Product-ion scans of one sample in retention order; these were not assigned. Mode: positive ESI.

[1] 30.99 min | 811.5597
811.5660: 747, 794.5239: 999, 147.1004: 233

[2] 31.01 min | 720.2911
703.4507: 398, 625.2421: 470, 539.2129: 305, 471.1610: 326, 453.1617: 999, 367.1303: 684,
367.1078: 144, 281.0941: 653, 195.0649: 472

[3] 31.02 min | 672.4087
655.3996: 999, 655.3790: 262, 655.3606: 71, 655.3501: 95, 551.3560: 131, 551.3237: 829,
447.2665: 354, 373.2224: 215, 313.1841: 66, 269.1537: 213, 269.1414: 91, 225.1280: 335,
133.0946: 193, 133.0847: 193, 121.0651: 61, 105.0703: 362, 89.0618: 114

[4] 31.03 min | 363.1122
279.0576: 163, 261.0425: 999, 235.0620: 225, 217.0556: 899, 217.0430: 154, 160.9883: 274,
131.0333: 64, 117.0037: 91, 113.0267: 252, 111.0148: 81, 56.9693: 100

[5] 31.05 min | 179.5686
145.0012: 497, 136.0223: 161, 81.0692: 124, 80.0527: 493, 77.0395: 483, 65.0381: 999,
56.9659: 312

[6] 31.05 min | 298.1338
282.0490: 999, 279.0498: 353, 266.0139: 216, 261.0456: 299, 249.9891: 627, 235.0589: 41,
217.0644: 487, 217.0518: 117, 208.0299: 191, 204.9798: 76, 192.0001: 147, 190.9983: 73,
179.9595: 177, 160.9928: 302, 74.0458: 45, 57.0766: 60

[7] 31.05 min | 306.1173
148.9669: 999, 105.0325: 381, 51.9434: 54

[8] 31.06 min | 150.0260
150.0256: 983, 122.0300: 178, 107.0666: 56, 94.0347: 78, 93.0612: 311, 92.0456: 155,
77.0443: 47, 66.0444: 999, 65.0402: 885, 63.9305: 43, 55.9427: 120, 51.0287: 268

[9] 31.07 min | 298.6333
283.0597: 380, 282.0610: 999, 281.0740: 69, 281.0468: 275, 267.0169: 704, 266.0239: 67,
266.0043: 201, 250.9841: 195, 249.9928: 714, 217.0592: 242, 207.0096: 236, 206.0199: 235,
204.0043: 59, 192.0029: 512, 190.9917: 170, 167.9970: 53, 149.0233: 200, 145.9998: 198,
144.9920: 247, 140.9155: 97, 56.9649: 93

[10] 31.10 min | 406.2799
365.1672: 201, 365.1422: 469, 365.1205: 268, 360.3218: 999, 263.0389: 114, 261.0403: 170,
217.0650: 103, 207.0268: 101, 191.0024: 65, 185.0827: 159, 160.9872: 89, 159.8567: 59,
149.0253: 300, 141.9939: 167, 138.9955: 55, 129.0180: 239

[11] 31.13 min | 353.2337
71.0893: 999

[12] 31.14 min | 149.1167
121.0278: 256, 93.0342: 231, 80.0264: 64, 77.0388: 42, 65.0414: 999, 53.0050: 98,
51.0296: 68

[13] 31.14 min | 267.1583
156.8865: 999, 149.0621: 382, 98.9779: 170, 84.9614: 52, 77.0369: 50, 56.9654: 172

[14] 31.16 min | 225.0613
209.0310: 999, 208.0241: 75, 192.9969: 689, 190.9859: 108, 166.9780: 101, 162.9522: 100,
120.9962: 57, 105.0298: 107, 77.0424: 92

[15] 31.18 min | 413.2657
413.2600: 999, 301.1570: 339, 83.0527: 34

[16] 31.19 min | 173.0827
144.0708: 173, 131.9319: 872, 103.0351: 880, 91.0538: 138, 90.9055: 999, 76.0211: 756,
71.0658: 183, 71.0618: 122, 70.0506: 272, 69.0445: 180, 62.9855: 287, 61.0027: 451,
57.0720: 109, 55.9386: 54, 55.9353: 324

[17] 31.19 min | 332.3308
332.3287: 999, 240.2661: 307, 91.0548: 296, 65.0424: 14, 58.0685: 61

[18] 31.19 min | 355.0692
272.8811: 231, 266.9963: 999, 254.8751: 56, 250.9709: 111, 250.9609: 526, 243.0650: 54,
242.1121: 408, 222.9418: 104, 168.8662: 136, 166.0710: 45, 165.0703: 269, 156.8927: 175,
123.1120: 77, 91.0525: 200, 73.0475: 60

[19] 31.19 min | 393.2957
393.2929: 999, 281.1690: 124, 151.0282: 136, 150.0389: 15, 150.0268: 15, 150.0173: 113,
149.0235: 271

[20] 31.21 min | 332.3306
332.3273: 999, 314.0379: 32, 240.2659: 339, 98.9846: 18, 91.0550: 315, 65.0415: 23,
58.0688: 69

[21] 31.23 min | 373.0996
357.0715: 771, 283.0546: 315, 283.0334: 86, 281.0575: 86, 268.9961: 999, 268.0175: 84,
267.9962: 209, 267.9857: 125, 266.9991: 208, 265.0201: 83, 252.9614: 609, 251.9587: 189,
250.9848: 270, 248.9826: 54, 208.9919: 98, 149.0477: 83, 75.0462: 177, 74.0507: 59,
73.0491: 311

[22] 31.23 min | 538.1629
538.1644: 295, 521.1341: 326, 505.1111: 999, 328.9560: 173, 326.9689: 230, 283.0417: 507,
282.0520: 533, 281.0541: 719, 281.0389: 240, 265.0247: 52, 73.0538: 41

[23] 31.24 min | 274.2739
274.2699: 999, 256.2623: 107, 201.0442: 599, 176.9686: 33, 171.0365: 76, 158.8918: 31,
133.0253: 29, 129.0674: 28, 88.0725: 27, 77.0413: 47, 72.9400: 28, 70.0715: 66

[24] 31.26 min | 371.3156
355.0725: 388, 285.0085: 49, 281.0520: 173, 268.9829: 89, 266.9995: 999, 266.1559: 50,
265.0227: 171, 252.9482: 50, 250.9673: 421, 248.9859: 212, 222.9366: 58, 207.0282: 41,
205.0176: 60, 190.9961: 56, 178.9635: 73, 133.0122: 46, 129.0551: 87, 111.0445: 41,
73.0484: 313

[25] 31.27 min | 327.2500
327.2538: 999, 251.0445: 17, 228.0947: 24, 215.0282: 127, 174.9814: 14, 153.0780: 30,
153.0643: 33, 152.0629: 159, 98.9845: 184, 80.9729: 12, 77.0417: 43

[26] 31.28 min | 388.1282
371.1004: 126, 355.0736: 999, 281.0534: 230, 268.9824: 102, 266.9971: 809, 265.0235: 101,
250.9665: 373, 249.0026: 49, 222.9405: 74, 129.0512: 46, 111.0485: 46, 73.0487: 165

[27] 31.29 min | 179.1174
179.1140: 999, 164.0438: 174, 136.0188: 343, 119.0580: 148, 96.8960: 89, 93.0583: 44,
92.0462: 174, 81.0705: 122, 65.0404: 73

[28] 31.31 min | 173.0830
173.0847: 999, 144.0782: 59, 132.0003: 169, 128.9512: 111, 103.0318: 739, 90.9783: 187,
90.9041: 560, 84.9592: 90, 76.0237: 790, 72.9877: 42, 71.0644: 558, 70.0542: 123,
69.0450: 204, 62.9860: 39, 55.9435: 165, 55.9369: 165

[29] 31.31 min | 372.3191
356.0663: 680, 355.1044: 114, 286.0120: 61, 282.0486: 252, 269.9813: 149, 268.0005: 999,
266.9983: 512, 266.0228: 312, 251.9685: 589, 250.9639: 76, 249.9903: 199, 249.9762: 57,
242.1073: 75, 223.9393: 90, 208.0330: 104, 207.0368: 122, 178.9708: 121, 134.0154: 84,
133.0091: 42, 84.0589: 44, 74.0475: 109, 73.0482: 322

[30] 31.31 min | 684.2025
429.0862: 999, 400.9842: 144, 355.0734: 909, 341.0201: 838, 324.9874: 247, 281.0538: 218,
266.9973: 200, 265.0085: 70, 250.9694: 69, 221.0900: 170, 221.0708: 96, 207.0297: 239,
73.0524: 43

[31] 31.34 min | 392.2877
167.0344: 64, 150.0254: 552, 149.0239: 999, 121.0303: 107

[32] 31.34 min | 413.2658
413.2633: 999, 301.1460: 248, 301.1285: 145

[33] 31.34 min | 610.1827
608.2498: 50, 489.0537: 45, 415.0402: 187, 400.9773: 354, 384.9550: 53, 355.0696: 999,
326.9695: 74, 281.0660: 63, 281.0516: 227, 266.9943: 276, 265.0251: 72, 221.0871: 297,
207.0323: 107, 147.0637: 82, 73.0480: 122

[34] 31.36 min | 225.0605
209.0261: 882, 192.9991: 999, 191.9984: 60, 178.9860: 58, 166.9919: 85, 166.9787: 56,
161.1010: 55, 147.0531: 119, 120.9899: 96, 105.0352: 67, 97.9422: 43, 57.0394: 49

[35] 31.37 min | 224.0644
208.0332: 999, 191.9998: 611, 191.0031: 114, 190.0148: 70, 176.9763: 101, 165.9843: 114,
163.9681: 97, 161.9511: 65, 160.0789: 48, 141.9308: 60, 137.9628: 60, 136.0299: 59,
133.0055: 197, 118.9957: 69, 96.9423: 94, 73.0655: 43, 73.0486: 54, 67.9418: 94,
51.9416: 59

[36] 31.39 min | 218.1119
200.1284: 999, 182.1193: 79, 156.1052: 43, 152.1068: 79, 138.0928: 46, 128.1050: 133,
120.0803: 43, 84.0832: 245, 83.0496: 112, 70.0684: 122, 55.0594: 73

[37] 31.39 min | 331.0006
313.0254: 583, 195.0352: 115, 156.8905: 103, 139.0593: 49, 98.9848: 999

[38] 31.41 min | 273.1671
81.0718: 999, 77.0417: 974

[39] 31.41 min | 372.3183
356.0661: 434, 285.0177: 56, 282.0500: 212, 281.0574: 129, 267.9996: 999, 267.0000: 508,
266.0249: 224, 251.9652: 400, 250.9675: 347, 249.9912: 260, 248.9881: 86, 207.9883: 47,
178.9654: 95, 150.0448: 54, 133.0229: 51, 129.0522: 62, 74.0473: 184, 73.0487: 336

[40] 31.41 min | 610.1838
415.0268: 186, 400.9948: 122, 400.9755: 163, 384.9591: 60, 355.0706: 999, 326.9727: 55,
281.0515: 221, 267.0120: 100, 266.9993: 373, 221.0844: 280, 147.0647: 136, 73.0490: 100

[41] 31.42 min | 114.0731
73.0469: 137, 72.9379: 999, 71.9295: 45, 69.0780: 89, 55.9373: 259, 53.0411: 155

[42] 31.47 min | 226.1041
210.0347: 142, 210.0231: 221, 193.9934: 349, 167.0707: 127, 165.9644: 169, 156.8946: 361,
156.8860: 999, 143.9563: 118, 84.9586: 242, 57.9366: 50, 56.9667: 229

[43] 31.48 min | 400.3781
400.3831: 999, 274.2707: 83, 256.2597: 694, 199.1682: 118, 171.1367: 724, 88.0847: 31,
88.0761: 47

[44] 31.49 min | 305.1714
222.8737: 160, 222.8649: 481, 213.2389: 714, 212.2280: 782, 212.2218: 313, 204.9306: 154,
174.8742: 142, 143.8633: 129, 92.0574: 160, 91.0557: 999, 84.9599: 99, 71.0868: 281,
69.0327: 268

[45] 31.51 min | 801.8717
801.8781: 102, 517.2260: 573, 327.1328: 195, 260.1161: 116, 259.1099: 347, 241.1050: 519,
173.0853: 147, 156.0738: 180, 155.0684: 999, 69.0394: 90

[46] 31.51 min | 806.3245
806.3333: 999, 720.3084: 51, 711.2920: 158, 711.2498: 38, 539.2124: 89, 453.1738: 79,
453.1558: 20, 367.1505: 28, 367.1227: 9, 281.1005: 87, 195.0571: 13

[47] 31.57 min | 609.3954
509.2811: 999

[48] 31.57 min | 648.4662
631.4374: 999, 631.4232: 250, 631.4036: 416, 539.3977: 77, 411.3098: 202, 327.1822: 300,
271.1538: 327, 261.2293: 161, 147.0998: 824, 73.0662: 198

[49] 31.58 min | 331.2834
331.2855: 209, 313.0347: 558, 295.0207: 295, 206.9080: 165, 195.0509: 240, 176.9828: 76,
133.1012: 66, 98.9845: 999, 97.0984: 85, 95.0814: 84, 91.0524: 55, 81.0725: 52,
80.9753: 181, 71.0875: 48, 67.0602: 211

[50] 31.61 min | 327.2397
251.0419: 200, 233.0363: 186, 228.0973: 82, 226.0764: 81, 219.0770: 53, 215.0256: 278,
184.8580: 74, 174.9964: 155, 168.0554: 204, 153.0700: 184, 152.0636: 439, 98.9849: 999,
80.9763: 191, 77.0408: 154

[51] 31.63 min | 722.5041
722.4987: 999, 705.5259: 17, 705.4816: 242, 705.4404: 70, 703.1926: 33, 617.4362: 15,
353.2069: 76, 291.2294: 108, 247.1980: 25, 177.1111: 19, 175.0962: 21, 133.0852: 65,
89.0641: 25

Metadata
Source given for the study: vinegar
Acquired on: Agilent 5977B,  TripleTOF5600
Sample: material: commercial vinegar
Dataset: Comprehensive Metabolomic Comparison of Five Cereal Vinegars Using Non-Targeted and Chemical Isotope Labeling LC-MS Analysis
